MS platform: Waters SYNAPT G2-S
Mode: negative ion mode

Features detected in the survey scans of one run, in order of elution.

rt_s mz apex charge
577 576.0823 3.6e4 -
577 837.5753 3.6e4 -
577 461.1631 3.4e4 -
577 665.0191 3.4e4 -
577 643.0393 3.3e4 -
577 408.1860 3.1e4 -
577 462.9858 2.9e4 -
577 340.8552 2.9e4 -
577 730.9889 2.8e4 -
577 310.1606 2.7e4 -
577 880.5931 2.3e4 -
577 556.9818 2.3e4 -
577 529.0728 2.3e4 -
577 746.9756 2.1e4 -
577 342.1296 2.1e4 -
577 413.0716 2.0e4 -
577 511.2505 1.9e4 -
577 525.2334 1.9e4 -
577 438.0678 1.8e4 -
577 508.9841 1.7e4 -
577 814.5808 1.6e4 -
577 229.0528 1.4e4 -
579 325.2359 1.7e5 -
579 661.0255 8.7e4 1
579 365.1415 7.7e4 -
579 677.0014 6.6e4 1
579 774.5359 4.8e4 1
579 453.0547 4.7e4 -
579 493.0964 4.7e4 -
579 838.5857 3.5e4 -
579 396.1611 3.0e4 -
579 748.5527 2.6e4 -
579 531.1411 2.4e4 -
579 862.5526 2.1e4 -
579 512.1136 2.0e4 -
581 490.3282 4.0e5 -
581 550.3488 2.9e5 -
581 295.2261 8.6e4 -
581 465.3030 8.2e4 -
581 545.2386 5.4e4 -
581 546.2446 3.1e4 -
581 427.0288 2.9e4 -
581 378.1911 2.7e4 -
581 399.1747 2.3e4 -
581 788.5648 2.0e4 -
581 383.1920 2.0e4 -
583 391.2474 3.0e4 -
583 773.5292 1.4e4 -
585 349.2028 1.1e5 1
585 777.5385 3.6e4 -
585 264.1591 3.5e4 -
585 483.2929 2.3e4 -
585 839.5885 1.6e4 -
585 881.5949 1.4e4 -
587 299.2573 2.3e5 1
587 447.1301 7.7e4 1
587 277.0993 5.6e4 -
587 397.1651 4.5e4 -
587 791.5906 3.8e4 -
587 335.2225 3.3e4 -
587 495.0871 3.1e4 -
587 298.2429 3.1e4 -
587 347.1240 2.6e4 -
587 714.9882 2.3e4 -
590 679.0020 4.5e4 -
590 174.8629 3.8e4 -
590 359.1149 3.4e4 -
590 231.9309 2.7e4 -
590 530.9724 2.7e4 -
590 778.5604 2.6e4 -
590 342.8530 2.4e4 -
590 864.5924 2.0e4 -
590 764.5650 1.7e4 -
590 286.8494 1.2e4 -
592 510.3542 4.3e5 -
592 570.3747 3.1e5 1
592 528.9726 3.2e4 -
592 349.0998 2.8e4 -
592 348.0877 1.4e4 -
594 480.3089 2.6e5 -
594 373.1288 3.3e4 -
594 413.1645 2.3e4 -
594 258.9896 1.9e4 -
594 313.1039 1.8e4 -
596 479.1118 4.4e4 -
596 487.1256 3.9e4 -
596 411.0837 2.4e4 -
596 447.0104 2.3e4 -
596 840.5997 1.9e4 -
596 355.2136 1.5e4 -
598 469.2808 4.1e4 1
598 423.1615 3.9e4 1
598 451.0252 2.5e4 -
598 489.1241 2.2e4 -
598 176.8589 1.7e4 -
598 426.2574 1.3e4 -
598 301.9937 1.3e4 -
600 621.0120 2.1e5 -
600 407.1846 1.1e5 -
600 257.2110 5.1e4 -
600 421.1089 4.6e4 -
600 543.1164 3.3e4 -
600 387.1573 2.6e4 -
600 556.9898 2.5e4 -
600 461.1688 2.1e4 -
600 146.9303 2.1e4 -
600 381.1173 2.0e4 -
600 261.0065 1.8e4 -
600 433.1880 1.4e4 -
600 458.0520 1.2e4 -
602 480.3074 2.9e5 1
602 359.1097 5.0e4 -
602 406.0615 3.3e4 -
602 404.0815 2.4e4 -
602 618.9656 2.1e4 -
602 448.1428 1.5e4 -
604 283.2630 2.9e5 -
604 640.2882 2.6e5 1
604 824.5140 1.4e5 -
604 620.3236 1.2e5 -
604 271.2260 7.4e4 -
604 862.5568 4.0e4 -
604 385.2091 1.8e4 -
606 301.2062 1.7e5 -
606 401.0799 1.2e5 1
606 457.0455 3.5e4 -
606 493.0894 3.2e4 -
606 437.1288 3.1e4 -
606 301.2395 2.8e4 -
606 603.3184 2.4e4 -
606 570.9899 1.7e4 -
608 369.1438 3.7e5 1
608 385.1171 1.3e5 1
608 441.0746 6.2e4 -
608 442.0821 4.6e4 -
608 503.0026 3.7e4 -
608 443.0808 2.5e4 -
608 505.0018 2.2e4 -
608 625.2998 1.6e4 -
608 545.1295 1.5e4 -
608 387.1650 1.3e4 -
608 497.2718 1.2e4 -
611 469.0694 3.1e4 -
611 491.0514 2.9e4 -
611 551.0048 2.6e4 -
611 192.9275 2.3e4 -
611 340.1357 2.2e4 -
611 507.0141 2.0e4 -
611 292.9840 1.9e4 -
611 678.0068 1.4e4 -
611 628.9898 1.3e4 -
611 380.1558 1.2e4 -
611 260.9145 9.4e3 -
613 464.3132 3.3e5 -
613 323.1689 9.2e4 1
613 834.5599 2.1e4 -
613 310.1710 2.0e4 -
613 291.0836 1.8e4 -
613 752.5560 1.0e4 -
615 144.9232 9.5e4 -
615 312.8363 3.6e4 1
615 788.5299 1.9e4 -
615 330.1642 1.8e4 -
615 636.9952 1.4e4 -
615 562.9774 1.2e4 -
615 560.9849 1.2e4 -
615 202.8593 1.2e4 -
617 277.0925 4.2e4 -
617 584.9646 1.6e4 -
617 179.8838 1.0e4 -
619 271.2272 2.6e5 -
619 339.2514 1.2e5 -
619 279.1617 1.1e5 1
619 445.1343 8.8e4 -
619 201.8566 3.1e4 -
619 415.0504 2.6e4 -
619 373.1284 1.9e4 -
619 371.1484 1.7e4 -
619 316.7784 1.5e4 -
619 187.0968 1.4e4 -
619 432.2756 1.3e4 -
619 586.9997 1.2e4 -
619 544.9434 1.2e4 -
619 243.0298 1.2e4 -
621 200.8571 1.2e5 -
621 439.1235 6.4e4 1
621 279.1055 4.7e4 1
621 411.2392 3.9e4 -
621 222.8407 3.2e4 -
621 381.0454 2.1e4 -
621 328.8097 1.8e4 -
621 198.8647 1.7e4 -
621 557.1173 1.6e4 -
621 295.1018 1.4e4 -
621 835.5618 1.2e4 -
621 254.9848 1.1e4 -
621 294.8285 1.0e4 -
621 267.0996 1.0e4 -
621 250.1438 8.9e3 -
623 216.8531 2.1e5 -
623 117.9278 1.1e5 -
623 217.8531 4.5e4 -
623 118.9274 3.8e4 -
623 256.8448 3.2e4 -
623 349.1051 3.1e4 -
623 218.8556 2.9e4 -
623 214.8590 2.5e4 -
623 808.5508 2.0e4 1
623 274.7907 1.8e4 -
623 748.5288 1.5e4 -
623 812.5736 1.5e4 -
623 286.8538 1.4e4 -
623 299.7759 1.4e4 -
623 318.7826 1.4e4 3
623 218.9963 1.3e4 -
623 229.0540 1.2e4 -
623 186.9305 1.1e4 -
623 264.9847 1.1e4 -
625 403.1562 1.7e5 -
625 114.9342 4.1e4 -
625 713.0350 2.9e4 -
625 411.0882 2.4e4 -
625 284.8406 2.0e4 -
625 284.1244 2.0e4 -
625 393.0552 1.7e4 -
625 145.9254 1.5e4 -
625 275.1668 1.4e4 -
625 311.0944 1.3e4 -
625 178.8841 1.2e4 -
625 475.0279 1.0e4 -
627 353.1425 1.4e5 1
627 401.1514 2.6e4 -
627 495.0810 2.4e4 -
627 272.8181 2.2e4 -
627 292.9871 2.2e4 -
627 246.9858 2.0e4 -
627 257.8520 1.8e4 -
627 290.9829 1.2e4 -
627 144.0454 8.3e3 -
629 329.2478 7.0e4 -
629 253.2166 6.5e4 -
629 469.0282 5.5e4 1
629 261.0060 2.6e4 -
629 519.0125 1.6e4 -
629 342.8588 1.5e4 -
629 196.9837 1.4e4 -
629 306.8248 9.3e3 -
632 479.0713 6.9e4 -
632 349.1092 3.2e4 -
632 238.8230 2.6e4 -
632 394.0358 1.8e4 -
632 447.0175 1.8e4 -
632 326.0402 1.8e4 -
632 465.0529 1.7e4 -
632 304.0758 1.6e4 -
632 300.8122 1.6e4 -
632 390.0551 1.4e4 -
632 218.9934 1.4e4 -
632 214.0002 1.2e4 -
632 178.0502 1.2e4 -
632 424.1649 1.2e4 -
632 111.0086 9.4e3 -
634 679.0152 5.2e4 -
634 665.0063 2.6e4 -
634 230.9890 2.6e4 -
634 495.0913 1.6e4 -
634 365.1412 1.3e4 -
634 404.0736 1.1e4 -
634 368.2302 1.1e4 -
634 202.9862 7.7e3 -
634 186.1133 7.6e3 -
636 429.1935 4.0e5 -
636 115.9202 2.1e5 -
636 100.9326 1.4e5 -
636 431.1907 7.5e4 -
636 383.1888 4.7e4 -
636 242.0278 3.0e4 -
636 379.0761 2.7e4 -
636 337.0309 2.1e4 -
636 101.9326 2.1e4 -
636 427.0310 2.0e4 -
636 188.9870 2.0e4 -
636 390.9960 2.0e4 -
636 285.0586 1.9e4 -
636 324.0263 1.9e4 -
636 251.0514 1.8e4 -
636 414.1898 1.6e4 -
636 245.0107 1.6e4 -
636 276.0451 1.6e4 -
636 193.0346 1.5e4 -
636 270.0587 1.5e4 -
636 158.9756 1.4e4 -
636 198.9337 1.3e4 -
636 250.0326 1.3e4 -
636 272.0239 1.3e4 -
636 265.8757 1.2e4 -
636 258.0045 1.2e4 -
636 330.1692 1.2e4 -
636 253.0160 1.1e4 -
636 257.0397 1.1e4 -
636 172.9515 1.1e4 -
636 160.9910 1.1e4 -
636 396.8886 1.0e4 -
636 347.1348 9.9e3 -
636 362.9864 9.2e3 -
636 192.0658 9.0e3 -
636 244.9721 8.9e3 -
636 228.0474 8.2e3 -
638 171.9459 2.2e4 -
638 328.9023 1.6e4 -
638 248.9613 1.0e4 -
638 258.0070 9.7e3 -
638 146.9237 9.4e3 -
638 410.0647 7.2e3 -
640 290.0634 2.7e4 -
640 192.9891 9.2e3 -
642 367.1567 2.2e4 -
642 330.9012 8.9e3 -
642 304.9969 8.5e3 -
642 303.1200 7.6e3 -
642 339.9775 6.4e3 -
644 267.2318 9.9e3 -
644 223.8406 5.6e3 -
646 394.0319 1.2e4 -
646 166.9921 1.1e4 -
646 375.0007 1.0e4 -
646 232.9319 5.8e3 -
646 129.9353 5.7e3 -
648 218.9955 1.3e4 -
648 308.0798 5.7e3 -
650 303.2008 9.2e3 -
650 376.9853 9.2e3 -
650 142.9266 8.1e3 -
650 233.1537 7.3e3 -
650 262.9858 6.7e3 -
653 507.1033 3.2e4 -
653 312.0065 1.6e4 -
653 593.0720 1.6e4 -
653 250.9739 7.2e3 -
653 252.9797 6.9e3 -
653 432.2817 6.7e3 -
653 276.0435 6.7e3 -
653 280.1094 5.8e3 -
653 412.2406 5.6e3 -
653 216.0085 5.4e3 -
655 255.2321 7.8e4 -
655 384.1613 7.0e4 -
655 403.1622 3.1e4 -
655 469.0177 1.7e4 -
655 216.9847 1.3e4 -
655 203.0097 1.1e4 -
655 385.0031 7.4e3 -
655 192.9838 6.9e3 -
655 196.0215 6.6e3 -
655 294.9631 6.0e3 -
655 278.9876 5.6e3 -
657 772.5243 8.4e4 1
657 432.1935 2.7e4 -
657 433.1902 1.7e4 -
657 359.1429 1.3e4 -
657 168.0300 1.1e4 -
657 872.4476 8.4e3 -
657 242.9846 8.1e3 -
657 504.9938 5.5e3 -
659 381.1730 2.7e5 1
659 281.2491 5.7e4 -
659 288.9908 3.6e4 -
659 746.5088 3.1e4 1
659 137.0284 5.9e3 -
659 254.9802 5.6e3 -
659 173.0820 5.3e3 -
661 395.0786 9.8e3 -
661 239.0679 9.1e3 -
661 582.9846 8.4e3 -
661 742.9765 5.7e3 -
663 162.0351 7.6e3 -
665 262.0072 7.2e3 -
665 218.0024 7.1e3 -
665 279.0634 6.6e3 -
665 250.9716 6.5e3 -
665 258.0006 5.8e3 -
665 229.9512 4.9e3 -
665 330.9020 3.9e3 -
667 238.0098 1.7e4 -
667 234.0334 5.3e3 -
669 307.1928 2.6e5 1
669 248.0138 1.5e4 -
669 292.9853 1.4e4 -
669 267.1009 5.3e3 -
669 299.2553 5.1e3 -
669 254.9234 4.6e3 -
671 349.1054 1.3e4 -
671 796.9976 1.2e4 -
671 333.9919 1.1e4 -
671 243.0309 8.6e3 -
671 300.9981 6.3e3 -
671 185.0214 5.6e3 -
671 217.8538 4.7e3 -
671 190.9304 4.5e3 -
671 262.0334 4.5e3 -
